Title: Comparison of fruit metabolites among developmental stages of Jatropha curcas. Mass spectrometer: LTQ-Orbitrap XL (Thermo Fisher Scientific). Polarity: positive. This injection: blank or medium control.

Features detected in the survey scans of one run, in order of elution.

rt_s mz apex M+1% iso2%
6 157.996 3.6e4 - -
15 221.060 1.5e4 - -
15 546.947 1.5e4 - -
19 556.941 2.0e4 - -
19 378.024 1.8e4 - -
19 376.027 1.7e4 - -
23 174.034 4.6e4 - -
23 378.047 1.9e4 - -
23 309.988 1.6e4 - -
25 228.045 1.4e4 - -
27 188.741 1.8e4 - -
29 148.035 1.8e4 - -
29 102.536 1.6e4 - -
29 472.436 1.5e4 - -
31 188.706 1.6e4 - -
31 534.305 1.5e4 - -
31 423.947 1.5e4 - -
33 412.702 2.4e4 - -
33 177.030 2.1e4 - -
35 166.000 1.6e4 - -
37 209.076 1.5e4 - -
38 578.813 1.7e4 - -
38 235.197 1.5e4 - -
38 1081.220 1.5e4 - -
38 144.024 1.5e4 - -
40 577.195 1.5e4 - -
42 241.216 1.6e4 - -
42 177.037 1.5e4 - -
44 235.175 7.3e4 - -
44 558.919 3.8e4 - -
44 378.023 1.7e4 - -
44 236.188 1.7e4 - -
44 609.257 1.6e4 - -
44 577.537 1.4e4 - -
46 221.060 2.2e4 - -
46 208.076 1.4e4 - -
48 157.997 3.7e4 - -
48 1080.552 2.3e4 - -
48 547.935 2.1e4 - -
48 103.131 1.6e4 - -
48 810.391 1.4e4 - -
50 556.941 3.2e4 - -
50 535.605 2.0e4 - -
50 311.983 1.6e4 - -
52 128.516 1.7e4 - -
52 809.407 1.6e4 - -
54 243.080 1.6e4 - -
54 217.982 1.4e4 - -
56 576.920 1.4e4 - -
60 199.207 2.5e4 - -
60 295.267 1.5e4 - -
62 209.076 1.8e4 - -
62 821.907 1.4e4 - -
62 116.972 1.4e4 - -
64 158.009 2.5e4 - -
64 569.599 2.3e4 - -
64 128.107 1.9e4 - -
64 559.253 1.8e4 - -
64 576.941 1.7e4 - -
66 576.993 1.4e4 - -
68 556.607 3.7e4 - -
68 158.009 1.8e4 - -
68 133.008 1.6e4 - -
68 577.044 1.5e4 - -
68 609.263 1.5e4 - -
70 189.045 2.5e4 - -
70 199.207 2.3e4 - -
70 577.157 2.2e4 - -
70 183.101 2.0e4 - -
70 265.104 1.8e4 - -
70 810.891 1.8e4 - -
70 577.172 1.5e4 - -
70 554.263 1.5e4 - -
70 143.997 1.5e4 - -
70 577.020 1.5e4 - -
70 640.286 1.5e4 - -
72 201.034 1.9e4 - -
72 826.912 1.8e4 - -
72 577.112 1.8e4 - -
72 1361.760 1.7e4 - -
72 263.987 1.6e4 - -
72 226.159 1.5e4 - -
72 230.175 1.5e4 - -
74 151.036 2.7e4 - -
74 1140.654 1.9e4 - -
74 411.454 1.7e4 - -
76 216.159 1.6e4 - -
76 180.159 1.5e4 - -
76 383.032 1.4e4 - -
78 569.265 2.3e4 - -
78 1080.552 2.0e4 - -
78 211.169 1.7e4 - -
78 199.021 1.7e4 - -
78 144.024 1.6e4 - -
78 300.253 1.5e4 - -
80 577.189 2.0e4 - -
82 199.997 1.9e4 - -
82 577.122 1.8e4 - -
82 116.970 1.7e4 - -
84 549.266 3.7e4 - -
84 541.947 2.0e4 - -
84 577.064 1.7e4 - -
84 577.100 1.6e4 - -
84 507.253 1.5e4 - -
89 235.176 5.1e4 - -
89 179.061 1.9e4 - -
89 201.148 1.6e4 - -
91 116.970 1.8e4 - -
91 207.008 1.7e4 - -
93 116.976 7.7e4 - -
93 573.333 2.3e4 - -
93 113.060 1.7e4 - -
93 328.285 1.4e4 - -
97 224.076 1.7e4 - -
99 417.204 3.1e4 - -
103 826.911 2.4e4 - -
103 411.203 1.9e4 - -
103 196.091 1.8e4 - -
105 155.003 1.9e4 - -
107 235.175 6.1e4 - -
107 472.436 1.9e4 - -
107 378.024 1.7e4 - -
109 146.039 1.7e4 - -
111 174.034 2.9e4 - -
111 569.599 2.0e4 - -
111 152.016 1.5e4 - -
113 554.936 5.5e4 - -
113 266.123 4.6e4 - -
113 1080.552 2.4e4 - -
113 1080.886 2.1e4 - -
113 244.998 2.0e4 - -
113 577.141 2.0e4 - -
113 535.604 1.8e4 - -
113 198.107 1.4e4 - -
115 239.237 2.2e4 - -
115 586.333 2.1e4 - -
115 128.107 1.7e4 - -
115 202.012 1.4e4 - -
117 577.158 2.2e4 - -
117 213.185 1.5e4 - -
117 577.228 1.5e4 - -
117 259.050 1.5e4 - -
119 116.972 2.1e4 - -
119 548.269 1.6e4 - -
119 387.268 1.5e4 - -
121 577.129 1.9e4 - -
121 235.197 1.7e4 - -
121 549.600 1.6e4 - -
121 295.267 1.5e4 - -
123 187.133 2.2e4 - -
123 199.208 2.0e4 - -
123 554.263 1.9e4 - -
123 411.203 1.7e4 - -
123 252.071 1.5e4 - -
125 307.990 2.6e4 - -
125 826.910 1.7e4 - -
125 581.588 1.7e4 - -
125 201.149 1.7e4 - -
125 103.088 1.5e4 - -
127 556.607 2.4e4 55 -
127 180.990 2.1e4 - -
127 821.907 2.1e4 - -
129 235.192 3.0e4 - -
129 580.928 2.5e4 - -
129 232.170 1.8e4 - -
129 199.169 1.8e4 - -
131 102.090 3.9e4 - -
131 151.035 2.9e4 - -
131 578.931 2.0e4 - -
131 130.086 1.6e4 - -
133 577.035 2.5e4 - -
133 299.054 1.5e4 - -
135 577.011 2.6e4 - -
135 265.104 1.5e4 - -
136 235.175 7.0e4 - -
136 412.202 6.4e4 - -
136 549.267 3.4e4 - -
136 1133.742 1.9e4 - -
136 184.112 1.9e4 - -
136 376.028 1.8e4 - -
136 197.153 1.8e4 - -
136 376.048 1.5e4 - -
138 419.692 3.2e4 - -
138 535.604 1.9e4 - -
138 173.117 1.8e4 - -
140 380.042 2.5e4 - -
140 577.103 2.5e4 - -
140 577.061 1.8e4 - -
142 577.135 2.0e4 - -
142 464.373 1.6e4 - -
142 171.992 1.6e4 - -
142 102.055 1.5e4 - -
144 423.202 2.3e4 - -
144 300.253 2.1e4 - -
144 578.311 2.1e4 - -
144 216.207 1.7e4 - -
144 193.143 1.7e4 - -
146 570.826 2.9e4 - -
146 199.210 2.1e4 - -
146 559.253 2.1e4 - -
